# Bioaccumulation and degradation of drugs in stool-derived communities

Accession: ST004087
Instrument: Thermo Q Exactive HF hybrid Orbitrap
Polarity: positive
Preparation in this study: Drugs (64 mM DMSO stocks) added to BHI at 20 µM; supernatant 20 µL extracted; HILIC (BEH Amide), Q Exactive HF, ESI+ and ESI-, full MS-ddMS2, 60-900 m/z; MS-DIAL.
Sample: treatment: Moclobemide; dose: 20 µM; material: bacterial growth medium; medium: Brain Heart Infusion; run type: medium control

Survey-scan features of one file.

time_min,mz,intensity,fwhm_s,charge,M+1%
0.34,140.962,2.9e6,1,-,-
0.34,235.913,2.5e6,1,-,-
0.34,233.915,2.4e6,1,-,-
0.34,144.138,2.3e6,1,-,-
0.34,115.123,2.2e6,1,-,-
0.34,88.076,2.0e6,1,-,-
0.34,111.969,1.9e6,2,-,-
0.34,313.144,1.8e6,3,-,-
0.34,366.798,1.6e6,1,-,-
0.34,145.979,1.4e6,1,-,-
0.34,100.932,1.1e6,2,-,-
0.34,291.885,1.1e6,2,-,-
0.34,125.107,1.1e6,1,-,-
0.34,137.107,1.0e6,2,-,-
0.34,462.727,9.7e5,1,1,27
0.34,130.098,8.7e5,1,-,-
0.34,118.123,8.2e5,1,-,-
0.34,259.894,8.1e5,1,-,-
0.34,129.102,7.7e5,1,-,-
0.34,314.850,6.9e5,2,-,-
0.34,368.794,6.4e5,2,-,-
0.34,212.074,6.3e5,2,-,-
0.34,112.076,5.4e5,1,-,-
0.34,147.013,5.1e5,1,-,-
0.34,147.978,5.0e5,1,-,-
0.34,142.956,4.7e5,1,-,-
0.34,210.059,4.5e5,2,-,-
0.34,163.991,4.3e5,1,-,-
0.34,96.972,4.0e5,3,-,-
0.34,338.803,3.9e5,1,-,-
0.34,99.011,3.8e5,2,-,-
0.34,300.897,3.4e5,2,-,-
0.34,155.974,3.2e5,2,-,-
0.34,285.894,4.4e6,2,-,-
0.34,464.723,3.1e6,2,1,12
0.34,336.803,3.1e6,2,-,-
0.34,326.920,2.9e6,3,-,-
0.34,118.065,2.7e6,8,-,-
0.34,303.904,2.0e6,2,-,-
0.34,505.749,1.8e6,2,-,-
0.34,72.938,1.8e6,2,-,-
0.34,364.798,1.7e6,2,-,-
0.34,145.954,1.6e6,2,-,-
0.34,180.159,1.6e6,13,-,-
0.34,286.892,1.5e6,2,-,-
0.34,128.951,1.5e6,2,-,-
0.34,161.970,1.3e6,2,-,-
0.34,116.972,1.2e6,1,-,-
0.34,95.974,1.1e6,2,-,-
0.34,357.824,1.0e6,2,-,-
0.34,114.964,7.3e5,2,-,-
0.34,98.962,6.7e5,2,-,-
0.34,377.829,6.6e5,2,-,-
0.34,108.518,6.4e5,1,-,-
0.34,89.060,6.2e5,13,-,-
0.34,107.518,6.1e5,3,-,-
0.34,125.972,6.0e5,3,-,-
0.34,96.962,5.8e5,2,-,-
0.34,114.956,5.4e5,1,-,-
0.34,282.883,5.4e5,1,-,-
0.34,70.066,4.9e5,5,-,-
0.34,384.808,4.3e5,2,-,-
0.34,88.932,4.2e5,1,-,-
0.34,361.819,4.1e5,2,-,-
0.34,81.017,3.8e5,4,-,-
0.34,623.684,3.2e5,2,-,-
0.35,140.996,2.9e6,5,-,-
0.35,330.916,2.8e6,3,1,10
0.35,166.098,1.6e6,3,-,-
0.35,405.824,1.4e6,3,1,17
0.35,142.991,1.2e6,6,-,-
0.35,218.154,4.4e5,3,-,-
0.35,163.965,4.2e5,2,-,-
0.35,127.968,3.6e5,1,-,-
0.35,112.956,3.5e5,2,-,-
0.36,86.097,2.8e6,2,-,-
0.36,110.522,1.6e6,2,-,-
0.36,692.345,1.6e6,1,1,50
0.36,125.071,1.6e6,3,-,-
0.36,536.166,1.3e6,2,-,-
0.36,663.454,8.9e5,2,1,48
0.36,708.512,8.4e5,2,1,50
0.36,130.967,7.0e5,4,-,-
0.36,207.124,6.1e5,3,-,-
0.36,279.159,5.6e5,3,-,-
0.36,160.965,5.5e5,2,-,-
0.36,158.154,5.2e5,5,-,-
0.36,419.316,5.0e5,2,-,-
0.36,313.929,4.7e5,3,-,-
0.36,327.008,3.6e5,4,-,-
0.36,680.481,1.6e6,2,1,50
0.36,107.071,9.9e5,13,-,-
0.36,433.820,7.8e5,3,-,-
0.36,400.845,5.2e5,3,-,-
0.36,654.332,4.1e5,2,-,-
0.36,391.284,3.2e5,2,-,-
0.36,65.488,3.1e5,2,-,-
0.37,111.020,2.5e6,3,-,-
0.37,488.194,1.4e6,2,-,-
0.37,226.012,1.2e6,6,-,-
0.37,119.086,1.0e6,2,-,-
0.37,201.991,9.2e5,3,-,-
0.37,490.192,6.7e5,2,-,-
0.37,475.311,6.1e5,2,-,-
0.37,402.285,6.1e5,2,-,-
0.37,355.876,5.4e5,3,-,-
0.37,660.577,4.4e5,2,-,-
0.38,200.996,3.7e6,12,-,-
0.38,124.087,3.5e6,3,-,-
0.38,605.392,2.0e6,2,1,46
0.38,477.365,1.7e6,2,-,-
0.38,358.201,1.5e6,2,-,-
0.38,325.201,8.7e5,2,-,-
0.38,164.136,8.6e5,13,-,-
0.38,374.254,7.8e5,2,-,-
0.38,96.310,5.7e5,2,-,-
0.38,403.292,5.0e5,2,-,-
0.38,202.123,4.7e5,13,-,-
0.38,346.223,4.5e5,3,-,-
0.38,565.567,3.5e5,2,-,-
0.38,87.044,2.1e6,2,-,-
0.38,207.138,1.6e6,1,-,-
0.38,586.432,1.4e6,1,-,-
0.38,367.230,1.3e6,2,-,-
0.38,338.342,1.3e6,2,1,21
0.38,602.427,9.9e5,2,-,-
0.38,220.170,9.9e5,2,-,-
0.38,460.310,8.8e5,2,-,-
0.38,674.463,7.9e5,2,-,-
0.38,230.175,6.7e5,2,-,-
0.38,585.400,6.4e5,3,-,-
0.38,384.347,5.7e5,4,-,-
0.39,559.165,4.3e6,2,1,32
0.39,600.192,4.0e6,2,1,29
0.39,239.128,2.2e6,2,-,-
0.39,179.154,2.1e6,2,-,-
0.39,213.139,1.7e6,2,-,-
0.39,163.075,1.5e6,2,-,-
0.39,155.118,1.4e6,2,-,-
0.39,393.220,9.0e5,2,-,-
0.39,421.251,7.3e5,2,-,-
0.39,188.128,6.3e5,2,-,-
0.39,598.197,5.0e5,2,-,-
0.39,304.202,4.7e5,2,-,-
0.39,165.091,4.1e5,2,-,-
0.40,224.012,2.8e6,6,-,-
0.40,130.050,2.4e6,2,-,-
0.40,592.390,2.3e6,1,-,-
0.40,359.316,2.1e6,2,-,-
0.40,454.262,2.1e6,2,1,27
0.40,248.148,1.8e6,2,2,33
0.40,500.267,1.7e6,2,1,29
0.40,381.298,1.1e6,2,-,-
0.40,147.113,8.5e5,5,-,-
0.40,213.983,7.8e5,2,-,-
0.40,217.107,7.5e5,2,-,-
0.40,199.975,7.0e5,2,-,-
0.40,178.123,7.0e5,2,-,-
0.40,641.269,6.4e5,2,-,-
0.40,165.139,6.0e5,2,-,-
0.40,557.170,5.5e5,2,-,-
0.40,181.015,4.4e5,6,-,-
0.40,211.087,4.2e6,2,-,-
0.40,331.284,3.9e6,2,1,21
0.40,172.956,3.3e6,2,-,-
0.40,234.132,3.1e6,2,-,-
0.40,426.230,2.3e6,2,-,-
0.40,369.246,2.1e6,2,1,22
0.40,472.236,1.6e6,2,-,-
0.40,135.092,1.5e6,2,-,-
0.40,250.165,1.3e6,2,-,-
0.40,313.274,1.1e6,2,-,-
0.40,174.953,1.0e6,2,-,-
0.40,391.292,9.8e5,2,-,-
0.40,188.001,9.7e5,2,-,-
0.40,376.342,9.6e5,2,-,-
0.40,64.016,9.0e5,2,-,-
0.40,175.119,8.8e5,6,-,-
0.40,468.390,6.1e5,2,-,-
0.40,228.007,5.2e5,6,-,-
0.40,185.983,4.2e5,7,-,-
0.40,317.218,4.0e5,2,-,-
0.41,531.134,4.3e6,2,1,27
0.41,345.264,4.0e6,2,-,-
0.41,572.161,3.9e6,2,1,28
0.41,355.284,3.7e6,2,-,-
0.41,222.185,3.7e6,3,-,-
0.41,373.295,3.6e6,2,-,-
0.41,395.277,2.8e6,1,-,-
0.41,401.240,2.0e6,2,-,-
0.41,207.086,2.0e6,2,-,-
0.41,348.311,1.8e6,2,-,-
0.41,224.113,1.2e6,2,-,-
0.41,529.139,5.3e5,2,-,-
0.41,255.159,4.4e5,2,-,-
0.42,151.075,3.9e6,2,-,-
0.42,149.117,3.3e6,2,-,-
0.42,311.185,3.3e6,2,-,-
0.42,281.138,2.4e6,2,-,-
0.42,133.065,2.1e6,3,-,-
0.42,473.265,2.0e6,1,-,-
0.42,73.065,1.8e6,2,-,-
0.42,105.070,1.7e6,2,-,-
0.42,251.185,1.6e6,2,-,-
0.42,229.134,1.4e6,2,-,-
0.42,91.055,1.4e6,2,-,-
0.42,135.081,1.3e6,2,-,-
0.42,146.060,1.2e6,1,-,-
0.42,164.107,9.3e5,3,-,-
0.42,228.196,8.4e5,1,-,-
0.42,262.074,8.0e5,2,-,-
0.42,236.128,7.9e5,2,-,-
0.42,186.149,6.7e5,3,-,-
0.42,240.123,5.3e5,5,-,-
0.42,168.066,4.1e5,3,-,-
0.42,184.989,3.5e5,3,-,-
0.42,231.093,4.2e6,1,1,19
0.42,207.186,3.3e6,1,-,-
0.42,138.091,3.0e6,2,-,-
0.42,111.020,3.0e6,4,-,-
0.42,181.988,2.4e6,7,-,-
0.42,422.348,2.3e6,2,1,29
0.42,368.127,2.2e6,1,-,-
0.42,207.113,2.0e6,3,-,-
0.42,356.254,1.9e6,1,-,-
0.42,170.118,1.8e6,2,-,-
0.42,184.133,1.7e6,2,-,-
0.42,223.988,1.7e6,13,-,-
0.42,218.118,1.6e6,1,-,-
0.42,195.149,1.6e6,1,-,-
0.42,305.218,1.5e6,1,-,-
0.42,227.154,1.5e6,1,-,-
0.42,166.123,1.4e6,1,-,-
0.42,102.092,1.4e6,2,-,-
0.42,112.018,1.4e6,2,-,-
0.42,267.170,1.4e6,2,-,-
0.42,219.113,1.4e6,2,-,-
0.42,194.118,1.3e6,2,-,-
0.42,253.155,1.2e6,2,-,-
0.42,120.081,1.2e6,10,-,-
0.42,242.284,1.2e6,1,-,-
0.42,230.118,1.2e6,2,-,-
0.42,174.091,1.2e6,1,-,-
0.42,215.118,1.1e6,1,-,-
0.42,182.118,1.1e6,4,-,-
0.42,315.191,1.1e6,1,-,-
0.42,152.107,1.0e6,2,-,-
0.42,183.149,9.9e5,3,-,-
0.42,242.139,9.0e5,2,-,-
0.42,450.380,8.9e5,2,-,-
0.42,221.128,8.7e5,2,-,-
0.42,201.102,8.5e5,2,-,-
0.42,183.102,7.9e5,1,-,-
0.42,150.091,7.7e5,3,-,-
0.42,193.097,7.6e5,4,-,-
0.42,129.959,7.3e5,7,-,-
0.42,198.113,7.3e5,2,-,-
0.42,340.166,7.2e5,1,-,-
0.42,148.076,7.0e5,4,-,-
0.42,229.143,7.0e5,1,-,-
0.42,208.097,6.9e5,3,-,-
0.42,97.065,6.7e5,2,-,-
0.42,246.170,6.6e5,3,-,-
0.42,235.108,6.0e5,3,-,-
0.42,208.133,5.8e5,2,-,-
0.42,176.071,5.7e5,2,-,-
0.42,182.940,5.5e5,4,-,-
0.42,162.091,5.4e5,2,-,-
0.42,95.086,5.3e5,4,-,-
0.42,206.081,5.2e5,2,-,-
0.42,246.113,5.1e5,2,-,-
0.42,222.112,5.1e5,4,-,-
0.42,172.133,4.7e5,3,-,-
0.42,283.165,4.5e5,3,-,-
0.42,487.292,3.8e5,1,-,-
0.43,181.134,3.5e6,2,-,-
0.43,227.175,3.5e6,2,-,-
0.43,231.113,3.4e6,2,1,20
0.43,430.201,3.0e6,1,-,-
0.43,213.160,2.7e6,2,-,-
0.43,326.920,2.6e6,3,-,-
0.43,116.144,2.6e6,2,-,-
0.43,110.522,2.5e6,2,-,-
0.43,393.122,2.1e6,2,-,-
0.43,359.819,2.1e6,2,-,-
0.43,256.159,1.9e6,1,-,-
0.43,285.893,1.8e6,2,-,-
0.43,95.061,1.8e6,1,-,-
0.43,138.055,1.8e6,7,-,-
0.43,354.111,1.7e6,2,-,-
0.43,193.134,1.7e6,2,-,-
0.43,102.055,1.6e6,2,-,-
0.43,179.118,1.6e6,3,-,-
0.43,261.160,1.5e6,2,-,-
0.43,433.819,1.5e6,2,-,-
0.43,97.515,1.5e6,2,-,-
0.43,169.977,1.5e6,6,-,-
0.43,120.045,1.5e6,4,-,-
0.43,166.097,1.4e6,2,-,-
0.43,178.086,1.4e6,3,-,-
0.43,274.274,1.4e6,2,-,-
0.43,453.307,1.4e6,2,-,-
0.43,405.824,1.3e6,2,-,-
0.43,196.133,1.3e6,3,-,-
0.43,130.159,1.3e6,2,-,-
0.43,241.170,1.2e6,1,-,-
0.43,168.102,1.2e6,7,-,-
0.43,342.181,1.2e6,2,-,-
0.43,122.072,1.1e6,2,-,-
0.43,246.862,1.1e6,2,-,-
0.43,311.069,1.1e6,1,-,-
0.43,196.097,1.1e6,9,-,-
0.43,140.071,1.1e6,3,-,-
0.43,505.750,1.1e6,1,-,-
0.43,135.102,1.0e6,1,-,-
0.43,317.207,1.0e6,2,-,-
0.43,136.076,9.9e5,4,-,-
0.43,301.212,9.8e5,2,-,-
0.43,190.086,9.6e5,2,-,-
0.43,65.006,9.4e5,2,-,-
0.43,241.097,9.3e5,1,-,-
0.43,173.092,9.1e5,1,-,-
0.43,350.100,9.1e5,2,-,-
0.43,332.911,8.9e5,2,-,-
0.43,418.234,8.9e5,1,-,-
0.43,247.144,8.2e5,2,-,-
0.43,327.918,8.0e5,3,-,-
0.43,223.144,7.9e5,2,-,-
0.43,219.174,7.7e5,2,-,-
0.43,191.118,7.5e5,2,-,-
0.43,148.060,7.1e5,10,-,-
0.43,303.904,7.0e5,2,-,-
0.43,196.048,7.0e5,1,-,-
0.43,384.213,7.0e5,3,-,-
0.43,212.141,6.8e5,2,-,-
0.43,286.892,6.6e5,3,-,-
0.43,83.061,6.5e5,9,-,-
0.43,177.102,6.2e5,3,-,-
0.43,331.223,5.9e5,2,-,-
0.43,271.202,5.8e5,1,-,-
0.43,307.900,5.7e5,2,-,-
0.43,175.087,5.7e5,3,-,-
0.43,205.017,5.5e5,2,-,-
0.43,224.128,5.5e5,5,-,-
0.43,115.076,5.2e5,3,-,-
0.43,464.723,5.2e5,3,-,-
0.43,361.084,5.2e5,2,-,-
0.43,141.066,5.0e5,2,-,-
0.43,110.519,4.9e5,2,-,-
0.43,257.128,4.8e5,2,-,-
0.43,200.092,4.8e5,2,-,-
0.43,400.845,4.6e5,2,-,-
0.43,127.039,3.9e5,2,-,-
0.43,220.097,3.8e5,2,-,-
0.43,264.873,3.8e5,3,-,-
0.43,200.165,3.3e5,10,-,-
0.44,210.113,2.9e6,3,-,-
0.44,209.129,1.1e6,9,-,-
0.44,88.076,1.0e6,5,-,-
0.44,354.239,9.9e5,2,-,-
0.44,61.281,9.3e5,2,-,-
0.44,186.112,7.9e5,4,-,-
0.44,427.106,7.8e5,3,-,-
0.44,170.081,6.9e5,8,-,-
0.44,160.097,6.5e5,2,-,-
0.44,61.282,6.5e5,2,-,-
0.44,252.171,6.1e5,2,-,-
0.44,324.064,5.3e5,2,-,-
0.44,212.074,4.1e5,4,-,-
0.44,124.039,3.9e5,8,-,-
0.44,86.097,3.8e6,5,-,-
0.44,183.113,3.5e6,4,1,10
0.44,386.080,2.8e6,4,1,23
0.44,90.055,2.7e6,18,-,-
0.44,164.071,2.6e6,7,-,-
0.44,287.197,1.6e6,2,-,-
0.44,158.081,1.6e6,8,-,-
0.44,130.086,1.2e6,10,-,-
0.44,311.196,9.0e5,2,-,-
0.44,160.076,8.4e5,3,-,-
0.44,146.081,8.3e5,2,-,-
0.44,199.144,6.4e5,2,-,-
0.44,326.047,5.6e5,3,-,-
0.44,163.087,5.0e5,3,-,-
0.44,169.061,5.0e5,2,-,-
0.44,335.160,4.7e5,2,-,-
0.44,384.064,4.6e5,2,-,-
0.44,189.102,4.5e5,3,-,-
0.44,343.058,4.4e5,3,-,-
0.44,187.108,4.2e5,2,-,-
0.44,270.124,3.9e5,2,-,-
0.44,291.885,3.5e5,2,-,-
0.45,79.022,4.0e6,7,-,-
0.45,370.052,2.3e6,3,-,-
0.45,124.076,2.0e6,3,-,-
0.45,133.076,1.4e6,3,-,-
0.45,199.189,1.1e6,14,-,-
0.45,379.106,1.0e6,4,1,27
0.45,127.087,6.1e5,3,-,-
0.45,126.055,5.2e5,7,-,-
